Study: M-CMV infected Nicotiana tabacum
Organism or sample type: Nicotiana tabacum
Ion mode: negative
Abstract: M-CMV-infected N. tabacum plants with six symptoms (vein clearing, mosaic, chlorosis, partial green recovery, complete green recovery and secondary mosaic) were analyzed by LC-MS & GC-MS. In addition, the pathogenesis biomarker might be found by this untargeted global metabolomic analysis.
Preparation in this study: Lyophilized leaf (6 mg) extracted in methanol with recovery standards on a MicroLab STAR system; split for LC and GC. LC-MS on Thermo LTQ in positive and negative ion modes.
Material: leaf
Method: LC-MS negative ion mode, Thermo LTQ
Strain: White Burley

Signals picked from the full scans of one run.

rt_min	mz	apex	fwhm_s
5.50	369.4	2.8e3	2
5.50	625.2	2.4e3	4
5.50	554.7	1.7e3	4
5.50	783.7	1.7e3	4
5.50	588.7	1.4e3	2
5.50	894.7	1.3e3	4
5.51	423.2	4.9e3	5
5.51	249.3	4.2e3	4
5.51	370.8	2.7e3	4
5.51	845.2	2.3e3	3
5.51	437.4	2.0e3	5
5.51	497.5	1.8e3	5
5.51	466.1	1.6e3	5
5.51	394.3	4.6e3	3
5.51	396.6	3.8e3	2
5.51	391.3	1.8e3	7
5.51	830.4	1.7e3	4
5.51	626.2	1.6e3	3
5.51	715.7	1.4e3	4
5.51	629.4	1.2e3	7
5.51	960.3	1.1e3	2
5.51	905.4	1.1e3	3
5.52	678.7	5.4e3	3
5.52	337.5	4.8e3	3
5.52	953.4	3.1e3	4
5.52	673.7	2.9e3	10
5.52	691.7	2.1e3	8
5.52	493.6	2.0e3	4
5.52	836.7	1.9e3	7
5.52	535.3	1.9e3	6
5.52	684.8	1.9e3	7
5.52	421.5	1.3e3	5
5.53	461.6	4.7e3	7
5.53	360.5	3.7e3	16
5.53	372.3	3.5e3	3
5.53	840.3	2.5e3	4
5.53	749.5	2.3e3	6
5.53	478.5	2.2e3	12
5.53	776.6	1.8e3	9
5.53	170.1	1.7e3	3
5.53	385.6	1.7e3	4
5.53	747.1	1.4e3	6
5.53	724.1	1.1e3	2
5.54	680.7	5.4e3	3
5.54	367.5	5.1e3	5
5.54	371.4	3.9e3	6
5.54	822.5	3.6e3	7
5.54	235.3	3.4e3	5
5.54	903.3	2.9e3	4
5.54	957.3	2.7e3	3
5.54	264.3	2.2e3	4
5.54	587.7	1.8e3	4
5.54	803.6	1.6e3	4
5.54	955.9	1.4e3	3
5.54	748.9	1.4e3	3
5.54	98.2	1.2e3	3
5.54	610.8	5.8e3	4
5.54	679.3	4.1e3	9
5.54	317.3	3.9e3	3
5.54	388.9	3.1e3	10
5.54	810.7	3.0e3	4
5.54	537.5	2.8e3	12
5.54	368.5	2.6e3	5
5.54	596.5	2.5e3	10
5.54	751.6	2.4e3	6
5.54	699.6	2.2e3	17
5.54	118.2	2.0e3	5
5.54	310.5	1.9e3	4
5.54	903.7	1.8e3	12
5.54	244.3	1.4e3	4
5.54	107.9	1.2e3	2
5.54	457.5	9.8e2	3
5.55	697.3	4.5e3	4
5.55	639.6	3.8e3	12
5.55	521.6	3.0e3	7
5.55	443.4	2.7e3	6
5.55	844.6	2.3e3	5
5.55	733.8	2.3e3	12
5.55	435.5	2.0e3	8
5.55	705.5	1.9e3	3
5.55	929.7	1.8e3	4
5.55	384.6	1.7e3	8
5.55	382.6	1.6e3	18
5.55	439.5	1.5e3	19
5.55	896.2	1.3e3	8
5.55	453.6	1.2e3	3
5.56	674.8	5.3e3	3
5.56	813.7	5.2e3	6
5.56	643.8	2.9e3	3
5.56	385.3	2.7e3	5
5.56	750.7	2.2e3	3
5.56	361.4	1.7e3	19
5.56	490.6	1.7e3	4
5.56	432.4	1.1e3	5
5.56	381.4	3.5e3	3
5.56	695.8	2.8e3	6
5.56	625.0	1.4e3	3
5.56	615.7	1.4e3	8
5.56	708.3	1.3e3	5
5.57	795.7	3.9e3	7
